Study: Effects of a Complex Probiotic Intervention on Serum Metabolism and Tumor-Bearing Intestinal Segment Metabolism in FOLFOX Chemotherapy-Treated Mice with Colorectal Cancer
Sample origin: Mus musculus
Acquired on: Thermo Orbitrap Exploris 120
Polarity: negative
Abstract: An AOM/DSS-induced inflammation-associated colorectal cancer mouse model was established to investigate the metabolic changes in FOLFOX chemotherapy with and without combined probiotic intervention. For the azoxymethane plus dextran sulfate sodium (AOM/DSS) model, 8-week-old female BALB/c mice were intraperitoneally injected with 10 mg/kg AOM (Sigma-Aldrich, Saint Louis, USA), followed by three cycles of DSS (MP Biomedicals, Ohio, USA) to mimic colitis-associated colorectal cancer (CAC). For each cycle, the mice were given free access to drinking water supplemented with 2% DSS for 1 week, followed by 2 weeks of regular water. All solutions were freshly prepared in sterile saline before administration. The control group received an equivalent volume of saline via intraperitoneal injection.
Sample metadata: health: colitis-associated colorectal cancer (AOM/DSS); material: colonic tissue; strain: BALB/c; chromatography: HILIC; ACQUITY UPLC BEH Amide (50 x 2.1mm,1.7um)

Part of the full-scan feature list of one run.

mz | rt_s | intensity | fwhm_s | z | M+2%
979.628 | 105 | 2.8e5 | 3 | - | -
455.176 | 105 | 2.6e5 | 5 | - | -
70.029 | 105 | 2.4e5 | 5 | - | -
454.118 | 105 | 2.2e5 | 17 | - | -
235.973 | 105 | 2.1e5 | 21 | - | -
305.123 | 105 | 2.0e5 | 5 | - | -
273.170 | 105 | 1.9e5 | 3 | - | -
409.127 | 105 | 1.9e5 | 3 | - | -
564.365 | 105 | 1.8e6 | 5 | 1 | 17
199.087 | 105 | 1.4e6 | 5 | 1 | -
604.322 | 105 | 9.3e5 | 6 | - | -
641.355 | 105 | 7.0e5 | 6 | 1 | -
733.547 | 105 | 5.5e5 | 6 | 1 | -
411.106 | 105 | 5.3e5 | 5 | - | -
644.354 | 105 | 4.9e5 | 5 | 1 | -
567.339 | 105 | 4.1e5 | 6 | - | -
820.395 | 105 | 3.7e5 | 3 | - | -
646.366 | 105 | 3.6e5 | 5 | - | -
95.025 | 105 | 3.5e5 | 28 | - | -
478.328 | 105 | 3.4e5 | 5 | - | -
371.242 | 105 | 3.2e5 | 11 | - | -
562.349 | 105 | 2.6e5 | 5 | - | -
700.321 | 105 | 2.4e5 | 4 | - | -
248.095 | 105 | 2.2e5 | 3 | - | -
120.012 | 105 | 2.1e5 | 5 | - | -
1164.861 | 105 | 1.8e5 | 4 | - | -
742.380 | 105 | 1.5e5 | 3 | - | -
488.313 | 106 | 1.5e6 | 5 | 1 | -
541.323 | 106 | 1.3e6 | 5 | 1 | -
1005.627 | 106 | 1.0e6 | 3 | 1 | -
486.297 | 106 | 7.2e5 | 5 | 1 | -
869.552 | 106 | 6.6e5 | 4 | 1 | 27
905.515 | 106 | 6.4e5 | 5 | 1 | -
556.317 | 106 | 5.4e5 | 5 | - | -
727.411 | 106 | 5.4e5 | 5 | 1 | -
1007.642 | 106 | 5.2e5 | 4 | 1 | -
664.453 | 106 | 3.0e5 | 6 | - | -
666.468 | 106 | 2.8e5 | 5 | - | -
158.060 | 106 | 2.6e5 | 31 | - | -
619.370 | 106 | 1.8e5 | 3 | - | -
